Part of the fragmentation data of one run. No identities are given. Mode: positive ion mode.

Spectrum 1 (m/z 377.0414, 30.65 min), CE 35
peak_mz	RelativeIntensity
307.9976	34
308.9626	100

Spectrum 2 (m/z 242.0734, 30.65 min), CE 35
peak_mz	RelativeIntensity
74.0879	17
123.0901	13
157.1296	20
170.1938	16
171.1944	18
172.1734	13
196.1726	29
200.2088	25
200.9712	68
206.1191	39
212.0736	25
224.0562	100
230.7614	17
233.1333	26

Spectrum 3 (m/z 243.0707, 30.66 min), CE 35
peak_mz	RelativeIntensity
146.9857	18
153.1324	14
161.1649	13
187.1831	32
198.8616	42
201.1948	16
202.0213	43
207.1226	13
215.2225	28
224.1580	21
225.1868	100
227.1727	33
232.7401	17
234.9174	45

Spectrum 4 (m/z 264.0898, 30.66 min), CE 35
peak_mz	RelativeIntensity
218.1492	7
236.1626	3
243.2145	3
246.2427	12
247.0616	4
248.1501	4
249.0109	100

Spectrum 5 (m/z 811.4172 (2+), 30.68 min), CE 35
peak_mz	RelativeIntensity
666.1208	10
679.8148	26
680.4993	32
722.5967	14
736.5699	100
737.5095	17
788.1301	16
793.5668	6
801.7470	5
1065.4194	8
1066.5139	5
1164.5403	17
1165.5270	10
1221.5962	6

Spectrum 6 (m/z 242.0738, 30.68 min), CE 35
peak_mz	RelativeIntensity
135.0390	10
151.0492	10
176.1009	10
185.1115	12
186.1385	10
196.0466	17
198.1848	29
200.7788	100
204.0824	44
207.1852	16
213.9478	33
221.2034	18
224.1756	68
233.0840	30

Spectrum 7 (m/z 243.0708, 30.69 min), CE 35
peak_mz	RelativeIntensity
143.0989	25
171.0544	18
193.0991	23
197.1129	41
199.0174	38
201.9430	100
213.0141	32
215.0473	33
220.9644	26
225.2663	91
227.1260	32
234.2343	61
236.9184	37
239.0749	11

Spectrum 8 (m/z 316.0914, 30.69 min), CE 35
peak_mz	RelativeIntensity
123.1204	27
133.1150	23
227.1299	20
255.2124	45
261.0419	96
270.2755	26
275.0625	95
288.1584	42
292.8804	23
297.8612	100
299.8478	16
302.1854	23
306.8630	23
308.6779	27

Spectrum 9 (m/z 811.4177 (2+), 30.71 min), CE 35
peak_mz	RelativeIntensity
665.8055	11
666.5703	10
680.0902	68
680.9663	12
722.7166	18
736.3924	100
737.0285	86
787.8580	16
788.6070	19
793.2415	10
1065.4314	12
1164.5444	24
1165.5908	18
1221.5852	9

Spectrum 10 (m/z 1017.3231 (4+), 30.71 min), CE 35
peak_mz	RelativeIntensity
732.9823	78
877.8204	100
901.0505	35
990.9766	32
1000.1577	39
1127.6802	42
1134.2565	48
1189.0452	45
1200.0460	31
1226.7805	75
1235.4557	60
1236.2047	35
1326.7552	40
1327.7336	40

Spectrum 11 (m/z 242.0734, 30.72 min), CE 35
peak_mz	RelativeIntensity
123.1579	16
166.8484	10
168.1650	18
196.0166	32
197.0130	14
201.1206	40
203.1522	13
204.0977	83
206.0836	10
210.0263	21
224.0357	100
225.0742	9
234.2816	38
234.9385	21

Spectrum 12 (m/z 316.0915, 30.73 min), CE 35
peak_mz	RelativeIntensity
132.0273	32
133.0719	19
203.2432	23
244.2840	23
250.0566	16
258.0690	12
261.1117	18
270.0443	35
273.2144	41
275.0550	47
288.1554	42
297.3137	31
298.3610	100
301.2323	18

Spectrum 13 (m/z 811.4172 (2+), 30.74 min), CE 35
peak_mz	RelativeIntensity
665.7523	8
666.4677	8
679.7742	26
680.4075	21
681.0565	8
722.6694	11
736.5655	100
737.5195	22
787.7843	11
788.6365	12
793.1611	8
1164.5369	16
1165.5833	10
1221.5842	6

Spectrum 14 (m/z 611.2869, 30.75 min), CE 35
peak_mz	RelativeIntensity
195.0692	15
196.1201	8
365.3657	7
366.2488	12
369.1859	10
397.2430	44
398.2211	100
399.2775	18
437.1880	11
448.2460	43
449.2535	98
450.3345	20
578.2692	30
579.2759	11

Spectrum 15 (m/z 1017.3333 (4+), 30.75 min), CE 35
peak_mz	RelativeIntensity
864.6887	41
994.7328	33
1000.5667	35
1094.9727	37
1156.6567	100
1160.3252	51
1189.5706	83
1199.6909	63
1211.8112	53
1223.7739	39
1226.3176	92
1227.7815	52
1235.3331	46
1236.3560	37

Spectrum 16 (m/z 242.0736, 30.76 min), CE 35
peak_mz	RelativeIntensity
81.0967	14
132.1059	11
183.9775	10
196.2219	15
197.9681	14
199.2246	29
201.0407	57
204.0083	16
209.8802	6
214.0071	8
218.1561	8
224.1153	100
233.1511	13
234.1940	11

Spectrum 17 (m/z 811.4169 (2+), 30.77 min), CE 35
peak_mz	RelativeIntensity
666.0948	12
679.8958	26
680.5176	24
722.5626	11
736.5883	100
737.5563	15
788.0939	16
793.3115	7
801.9068	4
1065.4714	7
1164.5729	15
1165.5464	9
1221.5166	6
1222.5082	4

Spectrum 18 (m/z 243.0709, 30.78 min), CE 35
peak_mz	RelativeIntensity
143.0875	22
145.1161	15
146.9228	16
198.8763	55
202.0080	99
210.2070	17
211.8856	12
214.7789	27
222.1649	58
225.1517	100
226.2473	15
230.9067	20
234.1915	16
235.2865	82

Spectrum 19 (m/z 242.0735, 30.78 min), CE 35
peak_mz	RelativeIntensity
87.9903	24
140.0059	18
143.8234	15
157.0681	16
168.2018	20
177.0374	19
198.0294	51
200.9574	87
206.1062	58
220.9849	18
224.0188	100
225.1714	21
227.0657	24
227.8226	26

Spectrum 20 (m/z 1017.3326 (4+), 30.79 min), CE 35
peak_mz	RelativeIntensity
556.5460	33
685.1314	44
751.9917	47
877.3057	45
983.8737	33
984.5532	48
1050.2748	38
1127.5121	75
1128.1235	64
1157.1398	35
1188.9026	43
1226.4487	100
1234.9760	64
1235.7778	63

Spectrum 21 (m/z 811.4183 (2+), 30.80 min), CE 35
peak_mz	RelativeIntensity
665.7689	7
666.5728	8
680.0881	53
680.9909	10
722.6045	13
736.5464	100
737.4693	17
787.8229	11
788.6604	12
793.1478	7
1065.4587	8
1164.5210	18
1165.5551	10
1221.5576	7

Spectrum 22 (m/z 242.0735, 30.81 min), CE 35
peak_mz	RelativeIntensity
186.1776	21
196.1409	28
198.2324	15
199.9544	12
200.9504	62
204.0038	35
204.9320	13
205.8730	32
214.2146	27
221.1346	32
224.1560	100
226.1304	9
228.1954	11
230.2712	15

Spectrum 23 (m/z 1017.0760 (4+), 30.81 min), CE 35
peak_mz	RelativeIntensity
733.1255	72
869.2965	61
906.0757	56
1000.0436	70
1034.0864	78
1049.9099	64
1083.0054	78
1098.9292	58
1099.9160	97
1156.4792	89
1191.0958	56
1192.4713	53
1226.4109	100
1235.3969	62

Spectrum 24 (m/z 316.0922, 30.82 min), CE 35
peak_mz	RelativeIntensity
177.1635	31
218.8544	21
258.2763	18
260.0630	17
260.9597	53
269.8969	38
273.2429	14
274.9216	100
280.3426	18
287.8981	47
293.1812	21
297.3004	60
298.1956	91
307.2238	23

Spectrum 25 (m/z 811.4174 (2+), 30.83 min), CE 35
peak_mz	RelativeIntensity
665.8320	7
666.5820	7
680.0858	48
681.0089	10
722.6126	12
736.5688	100
737.4779	21
787.8130	9
788.5676	14
793.2527	9
1065.5072	9
1164.5399	16
1165.5852	11
1221.5828	7

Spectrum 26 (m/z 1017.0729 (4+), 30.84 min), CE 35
peak_mz	RelativeIntensity
724.9836	28
825.1537	38
922.1886	24
1000.1433	30
1081.3621	21
1155.9352	19
1199.4509	18
1200.1772	17
1226.4299	19
1235.5642	100
1236.8341	23
1282.6736	24
1326.7277	26
1392.2150	43

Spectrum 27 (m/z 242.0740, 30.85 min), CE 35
peak_mz	RelativeIntensity
156.8843	11
196.2443	30
198.9928	14
200.1021	19
200.9903	39
203.9786	31
205.8521	21
206.8192	28
210.1654	14
212.1202	14
214.2122	51
224.0539	100
230.0253	20
232.9589	17

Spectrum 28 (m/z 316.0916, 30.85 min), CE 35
peak_mz	RelativeIntensity
177.2037	24
203.9735	27
227.0574	14
243.9420	20
260.9043	44
270.3044	25
271.9181	15
273.0782	19
275.0920	57
284.2037	20
287.9373	36
292.7030	35
298.3369	100
300.3514	21

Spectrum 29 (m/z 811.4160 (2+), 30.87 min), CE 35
peak_mz	RelativeIntensity
666.0476	15
680.0988	50
681.0165	10
722.7094	14
736.5919	100
737.3710	15
787.8115	8
788.5895	13
793.1825	7
801.6706	7
1065.4095	7
1164.5592	17
1165.5023	9
1221.5463	6

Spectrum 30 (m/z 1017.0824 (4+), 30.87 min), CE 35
peak_mz	RelativeIntensity
763.5714	36
789.9578	39
798.6570	35
885.2136	34
951.3005	42
1000.1998	54
1156.2411	39
1156.9823	34
1226.1086	100
1227.0459	35
1235.3623	59
1236.3359	88
1241.6000	39
1283.5667	36

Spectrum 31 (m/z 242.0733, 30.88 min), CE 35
peak_mz	RelativeIntensity
168.1422	45
173.1814	25
184.0400	20
192.2211	26
197.8444	42
199.2140	18
201.2252	100
204.0317	100
206.1149	87
213.2458	19
214.2456	54
218.8826	48
225.2496	16
233.2899	34

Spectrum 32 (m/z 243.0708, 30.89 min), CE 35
peak_mz	RelativeIntensity
100.9997	13
159.1457	27
184.0827	15
184.8797	10
188.2345	14
192.8485	16
201.1758	13
202.0621	39
211.0408	15
215.1461	24
224.2220	22
225.0870	100
225.9271	22
234.9213	53

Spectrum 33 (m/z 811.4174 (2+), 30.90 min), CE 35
peak_mz	RelativeIntensity
666.0543	9
679.8505	29
680.5508	27
722.6597	15
727.9822	5
736.5872	100
737.5109	21
788.1290	19
793.1827	6
801.6937	7
1164.5438	18
1165.5099	9
1221.5940	9
1222.5748	6

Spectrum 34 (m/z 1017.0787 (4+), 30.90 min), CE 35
peak_mz	RelativeIntensity
733.5008	48
877.7775	41
951.2362	42
976.2588	74
1000.4629	96
1003.7937	55
1008.8997	41
1050.0178	65
1083.6215	100
1156.5098	91
1169.3668	53
1226.7488	46
1235.4882	100
1283.1709	42

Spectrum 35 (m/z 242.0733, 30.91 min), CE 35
peak_mz	RelativeIntensity
143.0332	17
152.0780	20
157.1950	15
168.0903	21
173.8955	13
200.9787	74
203.7814	33
205.2579	13
213.2635	11
213.9856	19
218.8705	20
224.1680	100
232.9306	30
236.1682	13

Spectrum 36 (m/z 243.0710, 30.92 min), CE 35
peak_mz	RelativeIntensity
159.1526	29
169.0130	56
182.1773	15
186.9810	55
197.1314	24
199.0211	17
202.1552	100
204.8299	17
215.1877	38
219.7666	60
221.8752	91
222.7473	31
224.7990	78
226.0442	18

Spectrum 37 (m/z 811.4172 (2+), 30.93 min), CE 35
peak_mz	RelativeIntensity
666.0762	13
680.0851	49
681.0496	10
722.6794	14
736.5824	100
737.4932	22
788.1629	20
793.5818	10
801.6711	6
994.4346	5
1065.5724	8
1164.6053	19
1165.5378	9
1221.6111	7

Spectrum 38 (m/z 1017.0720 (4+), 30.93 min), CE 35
peak_mz	RelativeIntensity
834.2424	37
984.5566	39
1000.4636	98
1034.2008	51
1049.9951	47
1051.0934	30
1127.9128	72
1133.7932	32
1156.5403	44
1157.4272	35
1200.3026	32
1226.3475	61
1235.5686	100
1236.2987	44

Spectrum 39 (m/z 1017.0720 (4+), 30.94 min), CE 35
peak_mz	RelativeIntensity
817.7717	39
922.4015	23
980.8506	95
981.5560	34
985.3931	28
999.7346	46
1089.4314	32
1090.2705	27
1128.2773	61
1156.0453	100
1195.4669	67
1200.1517	41
1236.4158	47
1283.9274	25

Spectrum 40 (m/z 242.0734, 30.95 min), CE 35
peak_mz	RelativeIntensity
138.0748	13
155.0729	14
166.0181	10
168.1283	10
199.0715	13
201.0178	57
202.1584	9
204.1876	49
213.9459	16
221.1737	85
224.1756	100
224.8001	13
230.2803	26
234.1341	11

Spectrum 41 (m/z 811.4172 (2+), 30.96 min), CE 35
peak_mz	RelativeIntensity
666.0004	10
679.8043	26
680.6473	23
722.6754	13
736.6004	100
737.4300	17
787.8293	12
788.6113	9
793.2522	6
801.7319	7
1065.4629	8
1164.5266	14
1165.5537	9
1221.5605	7

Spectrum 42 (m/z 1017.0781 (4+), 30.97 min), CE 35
peak_mz	RelativeIntensity
732.9970	56
781.0917	77
878.4048	44
975.6921	48
1083.1448	47
1128.8464	50
1156.4829	46
1200.6188	44
1226.2449	79
1226.9290	54
1235.1644	95
1236.1163	100
1282.8090	44
1326.7711	57

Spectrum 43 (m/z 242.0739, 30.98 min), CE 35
peak_mz	RelativeIntensity
123.0087	18
140.9998	12
197.1179	15
198.0394	20
200.2185	28
201.0634	100
203.8973	13
205.8527	20
214.2374	19
216.7715	15
224.1885	68
232.8037	16
235.1568	33
235.9439	17

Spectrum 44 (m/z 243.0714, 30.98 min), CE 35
peak_mz	RelativeIntensity
137.0311	7
145.1389	14
153.1823	8
171.0661	7
197.1736	35
199.2280	33
201.9015	91
205.1017	11
212.0193	28
214.1799	9
215.1325	19
216.1267	7
225.1711	100
226.9460	29

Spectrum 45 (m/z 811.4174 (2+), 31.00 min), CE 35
peak_mz	RelativeIntensity
666.0458	19
680.0729	77
680.9193	12
722.6093	25
736.3513	100
737.0729	93
787.9109	16
788.5862	19
793.1901	10
994.4686	9
1065.4500	12
1164.5317	30
1165.5499	17
1221.5049	12

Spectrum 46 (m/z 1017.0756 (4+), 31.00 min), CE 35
peak_mz	RelativeIntensity
619.2766	29
634.4758	26
768.3201	63
789.5281	40
888.6509	34
999.9968	33
1049.6124	34
1098.8420	38
1189.1208	49
1226.5387	100
1235.3994	57
1236.1514	80
1465.5673	56
1616.0239	36

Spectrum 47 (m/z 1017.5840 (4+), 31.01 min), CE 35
peak_mz	RelativeIntensity
776.7584	34
834.8568	41
865.2987	32
877.8302	67
906.5283	39
984.5059	36
1000.2540	62
1128.2936	94
1134.3564	52
1156.5719	96
1157.3406	46
1200.1000	41
1226.6257	43
1236.2859	100

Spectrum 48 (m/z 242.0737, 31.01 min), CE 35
peak_mz	RelativeIntensity
95.9597	20
149.0737	23
168.1277	24
198.1632	56
199.0038	37
199.8834	23
200.8025	40
204.0397	82
206.1461	41
221.2525	17
223.2598	19
224.0612	100
225.2876	55
229.0487	25

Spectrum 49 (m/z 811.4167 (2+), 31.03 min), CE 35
peak_mz	RelativeIntensity
665.7667	11
666.3817	11
680.0930	78
680.9604	18
722.6244	19
736.3878	100
737.0523	91
787.8741	16
788.5887	17
793.1819	12
1065.4868	10
1164.5591	28
1165.6013	17
1221.5647	10

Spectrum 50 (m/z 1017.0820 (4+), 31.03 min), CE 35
peak_mz	RelativeIntensity
789.6185	33
818.4094	24
878.0280	34
885.7064	24
897.1089	27
913.6577	23
1000.4312	43
1084.0935	25
1156.5265	53
1226.4680	100
1227.2827	39
1235.7318	83
1335.5255	27
1430.9270	34

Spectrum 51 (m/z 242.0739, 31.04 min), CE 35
peak_mz	RelativeIntensity
105.9997	20
140.0564	25
149.0329	18
168.1232	49
171.0717	24
186.2340	34
201.1491	77
204.0890	39
205.1702	39
206.1208	61
211.8953	45
224.1410	100
230.1236	53
234.2899	21

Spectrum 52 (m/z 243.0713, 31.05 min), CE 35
peak_mz	RelativeIntensity
99.0786	13
102.1339	11
171.9211	12
176.8353	8
183.2322	27
184.8740	14
186.9220	11
196.1662	14
202.0465	100
207.1787	13
216.0904	8
225.2422	61
235.2000	74
237.1669	10

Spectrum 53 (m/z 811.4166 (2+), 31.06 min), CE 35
peak_mz	RelativeIntensity
666.0354	13
679.8499	28
680.5495	30
722.6030	14
727.9387	6
736.6151	100
737.4922	20
788.0836	17
793.3577	6
1065.4805	6
1164.4946	17
1165.5615	11
1221.6483	6
1222.7272	5

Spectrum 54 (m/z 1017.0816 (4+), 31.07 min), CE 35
peak_mz	RelativeIntensity
883.8119	25
906.6417	29
975.4534	25
1000.0540	21
1049.7288	30
1050.6207	22
1127.6204	39
1156.0554	44
1156.8269	27
1169.7766	19
1189.4426	21
1194.9314	24
1226.6685	43
1235.7252	100

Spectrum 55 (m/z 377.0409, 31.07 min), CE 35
peak_mz	RelativeIntensity
307.9660	34
308.9774	100

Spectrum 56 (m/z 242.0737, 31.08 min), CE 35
peak_mz	RelativeIntensity
88.0649	15
162.1366	13
172.1586	35
176.1268	11
186.1329	16
196.0423	30
200.0037	14
200.8305	77
204.2090	52
206.1519	19
208.2294	13
214.1856	16
220.9123	38
223.9926	100

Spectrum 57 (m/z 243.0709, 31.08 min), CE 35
peak_mz	RelativeIntensity
102.1181	13
137.0000	19
173.0979	16
185.1749	20
197.9127	16
199.0739	30
201.1617	19
202.1121	84
207.1850	17
212.2612	27
222.2737	41
224.2222	18
225.0955	100
225.9684	14

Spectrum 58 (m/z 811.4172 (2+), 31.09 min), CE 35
peak_mz	RelativeIntensity
666.0373	12
680.0974	49
681.0362	10
722.6575	14
736.5654	100
737.4711	17
787.8143	9
788.4250	8
793.1776	8
1065.5242	8
1164.5963	17
1165.6047	11
1221.5312	7
1222.5801	5

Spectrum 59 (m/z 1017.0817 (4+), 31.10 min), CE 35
peak_mz	RelativeIntensity
719.4348	32
732.9973	40
877.5486	33
951.0703	35
965.7743	29
1001.8705	30
1083.3345	26
1167.2872	28
1188.8513	33
1226.1417	81
1226.9890	97
1235.4988	100
1236.2676	35
1326.2404	43

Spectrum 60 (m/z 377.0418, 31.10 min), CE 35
peak_mz	RelativeIntensity
307.9835	31
309.0041	100

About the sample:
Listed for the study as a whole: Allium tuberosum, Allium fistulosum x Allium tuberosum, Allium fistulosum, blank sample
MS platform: LTQ-FT (Thermo Fisher Scientific)
Run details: organism: Allium fistulosum; cultivar: Nissatonegi; tissue: leaf
Dataset: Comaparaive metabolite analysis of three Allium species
